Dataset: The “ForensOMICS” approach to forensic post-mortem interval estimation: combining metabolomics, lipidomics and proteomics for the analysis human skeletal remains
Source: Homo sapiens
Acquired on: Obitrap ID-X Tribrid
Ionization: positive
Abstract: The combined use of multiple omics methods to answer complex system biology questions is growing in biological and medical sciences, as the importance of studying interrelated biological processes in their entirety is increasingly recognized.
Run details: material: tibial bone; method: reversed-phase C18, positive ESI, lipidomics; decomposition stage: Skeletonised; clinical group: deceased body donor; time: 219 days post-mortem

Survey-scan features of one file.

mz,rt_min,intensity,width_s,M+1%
779.5993,9.10,2.5e5,3,-
624.9593,9.10,1.9e5,7,-
520.3345,9.10,1.9e5,38,-
604.5839,9.11,7.0e5,5,51
711.6296,9.11,3.6e5,5,54
487.3625,9.11,2.9e5,3,-
493.5476,9.11,2.7e5,6,-
698.6314,9.11,2.5e5,4,-
1185.8510,9.11,2.1e5,11,-
586.4523,9.11,2.0e5,3,-
1082.8077,9.11,1.9e5,8,-
731.6784,9.12,2.0e5,7,-
576.5367,9.15,7.6e5,5,47
617.5134,9.15,5.0e5,5,36
569.4350,9.15,2.4e5,5,-
887.5697,9.16,1.1e6,4,57
475.4165,9.16,6.2e5,5,28
612.5580,9.16,4.3e5,4,49
531.4791,9.16,2.2e5,4,-
844.7078,9.18,3.4e5,4,-
643.5287,9.18,3.1e5,6,55
638.5739,9.19,6.6e5,6,47
709.6152,9.19,5.3e5,6,49
832.6670,9.19,3.0e5,4,63
828.7605,9.20,2.1e5,12,71
729.6609,9.20,6.3e5,6,46
698.2572,9.21,2.2e5,4,68
651.7924,9.21,2.0e5,8,-
666.6050,9.21,1.8e5,6,-
1052.7721,9.23,9.1e5,5,51
815.7019,9.23,8.6e5,5,57
1096.7954,9.23,4.9e5,3,-
726.6413,9.23,4.3e5,4,-
585.4782,9.23,3.8e5,8,-
903.5651,9.23,3.6e5,3,64
531.3883,9.23,3.4e5,3,-
801.6865,9.23,3.3e5,2,-
575.4146,9.23,3.0e5,4,-
808.6674,9.23,2.8e5,6,49
1039.7887,9.23,2.4e5,3,-
641.7795,9.23,2.2e5,8,69
994.7543,9.23,2.0e5,10,-
766.6579,9.23,2.0e5,5,-
619.4410,9.23,1.8e5,11,-
789.6865,9.24,5.0e5,4,46
554.4644,9.24,3.9e5,3,-
634.6148,9.24,2.2e5,3,62
754.6576,9.24,2.1e5,12,-
698.6106,9.24,2.0e5,4,-
559.5121,9.27,2.7e5,5,-
646.9724,9.27,1.9e5,32,-
763.6231,9.28,5.7e5,4,47
827.7014,9.28,3.9e5,4,64
603.5922,9.28,2.0e5,4,-
642.4464,9.28,1.9e5,18,-
563.7391,9.29,4.0e5,4,-
365.3219,9.29,2.6e5,5,-
903.7202,9.31,3.4e5,4,-
616.5657,9.31,5.5e5,6,41
856.6832,9.31,5.2e5,5,62
701.6098,9.31,3.2e5,4,-
887.5690,9.31,2.8e5,4,63
702.6161,9.31,2.6e5,5,-
514.3782,9.31,2.2e5,6,-
525.0449,9.31,2.0e5,6,-
678.6024,9.32,9.6e5,5,38
670.6517,9.32,6.8e5,6,41
628.6046,9.32,5.8e5,6,54
531.5628,9.32,5.8e5,6,39
668.6213,9.32,5.5e5,3,40
803.6931,9.32,3.8e5,6,-
640.6417,9.32,3.7e5,5,-
710.6179,9.32,3.4e5,3,-
746.6674,9.32,2.9e5,4,-
840.6939,9.32,2.7e5,6,-
828.6514,9.32,2.7e5,4,-
536.4053,9.32,2.6e5,9,-
757.0383,9.32,2.5e5,23,-
806.5838,9.32,1.9e5,6,-
624.9590,9.32,1.9e5,17,-
701.6789,9.33,3.1e5,3,-
909.6232,9.35,2.0e5,8,-
691.6735,9.35,1.9e5,4,-
780.6734,9.36,3.6e5,4,49
668.5969,9.36,3.4e5,7,54
642.5816,9.36,3.2e5,7,48
1114.3567,9.36,3.1e5,4,94
574.5211,9.36,2.5e5,3,-
704.5449,9.36,1.9e5,24,-
760.6466,9.36,1.9e5,4,-
529.4633,9.36,1.9e5,3,-
602.5891,9.37,3.4e5,4,-
940.7414,9.37,3.0e5,6,74
504.3690,9.37,2.1e5,4,-
874.7279,9.38,7.9e5,4,60
683.6401,9.38,3.2e5,4,-
637.1166,9.38,2.8e5,14,-
826.6780,9.38,2.5e5,4,-
913.7127,9.38,2.1e5,3,-
814.6789,9.39,9.5e5,4,62
1008.7433,9.39,4.7e5,8,78
806.6889,9.39,2.3e5,7,-
682.6367,9.40,4.4e5,5,-
503.5318,9.40,2.8e5,4,-
545.5787,9.40,2.6e5,4,-
758.6820,9.40,2.0e5,3,-
740.6423,9.41,4.4e5,10,-
769.6763,9.41,3.8e5,10,-
845.7054,9.41,2.3e5,6,-
846.7061,9.41,2.3e5,6,-
779.0510,9.41,2.0e5,13,-
531.3886,9.41,1.8e5,7,-
1133.2969,9.42,3.4e5,6,54
610.5784,9.43,3.1e5,5,57
565.5207,9.43,1.9e5,4,-
1130.2977,9.44,4.2e5,8,-
908.7734,9.44,3.3e5,6,65
729.6327,9.44,3.2e5,4,-
627.1044,9.44,2.7e5,3,-
743.6974,9.44,2.0e5,4,-
772.6834,9.45,1.1e6,5,57
1131.2984,9.45,5.2e5,7,-
593.0905,9.45,3.1e5,5,-
1159.3299,9.45,2.5e5,5,-
709.6150,9.45,9.4e5,4,53
749.6076,9.46,3.6e5,5,-
724.6338,9.46,3.5e5,6,-
745.7049,9.46,3.3e5,5,64
874.6798,9.46,2.5e5,5,-
766.6576,9.47,8.5e5,9,-
768.6722,9.47,6.9e5,11,-
742.6941,9.47,4.2e5,5,-
1132.2970,9.47,4.1e5,8,-
871.6942,9.47,3.4e5,4,45
771.6128,9.47,3.0e5,9,-
583.5941,9.47,2.6e5,6,-
796.6960,9.47,2.4e5,9,-
680.8078,9.47,2.0e5,6,-
1158.3274,9.47,1.9e5,6,-
856.6831,9.48,1.0e6,6,82
824.6998,9.48,4.8e5,4,64
794.6185,9.48,4.6e5,6,34
860.2727,9.48,3.6e5,5,74
729.7253,9.48,2.5e5,4,55
547.5080,9.48,2.4e5,5,-
444.3342,9.48,2.3e5,9,-
504.3696,9.48,2.2e5,5,-
378.3324,9.48,2.0e5,13,-
729.5518,9.48,2.0e5,4,-
576.5368,9.48,2.0e5,9,-
743.6468,9.48,2.0e5,5,-
510.0352,9.49,2.1e5,26,-
811.6259,9.50,4.9e5,5,68
833.6066,9.51,3.1e5,4,-
793.6148,9.52,9.8e5,5,-
795.6919,9.52,7.8e5,9,-
725.6089,9.52,2.2e5,8,-
525.0450,9.52,1.9e5,10,-
425.3128,9.53,2.3e5,47,-
820.7042,9.54,1.0e6,8,51
767.6607,9.54,5.3e5,9,-
666.6416,9.54,5.2e5,5,39
648.6303,9.54,4.6e5,5,54
974.7521,9.54,4.2e5,5,44
797.6280,9.54,2.9e5,3,46
559.5940,9.54,2.4e5,5,-
506.3944,9.54,1.9e5,4,-
596.5993,9.55,7.4e5,5,49
592.4214,9.55,7.0e5,10,-
798.6836,9.55,6.1e5,5,49
792.6733,9.55,5.4e5,8,58
666.1333,9.55,2.5e5,7,-
866.6014,9.55,2.4e5,16,-
583.7464,9.55,2.3e5,8,-
888.6143,9.55,2.0e5,6,-
549.6101,9.55,1.9e5,4,-
756.6739,9.56,1.9e5,6,60
635.6185,9.57,8.2e5,5,24
593.5998,9.57,4.4e5,6,50
638.6579,9.57,3.4e5,5,55
617.6077,9.57,2.3e5,5,-
656.5973,9.58,3.6e5,6,47
616.6048,9.60,4.8e5,5,-
786.6990,9.61,5.8e5,6,71
664.6256,9.61,4.7e5,5,50
749.6934,9.61,2.9e5,5,-
651.7921,9.61,2.1e5,24,-
379.3376,9.61,1.9e5,2,-
843.6994,9.61,1.9e5,4,-
859.6948,9.62,6.0e5,4,-
638.6101,9.62,5.3e5,6,58
854.7098,9.62,5.2e5,4,59
888.7438,9.62,3.5e5,5,-
620.5783,9.62,3.5e5,5,-
763.6232,9.62,3.3e5,6,62
840.6938,9.62,3.0e5,9,-
531.3888,9.62,2.8e5,8,-
750.6967,9.62,2.4e5,4,-
924.6437,9.62,2.4e5,9,-
720.5951,9.62,2.3e5,3,-
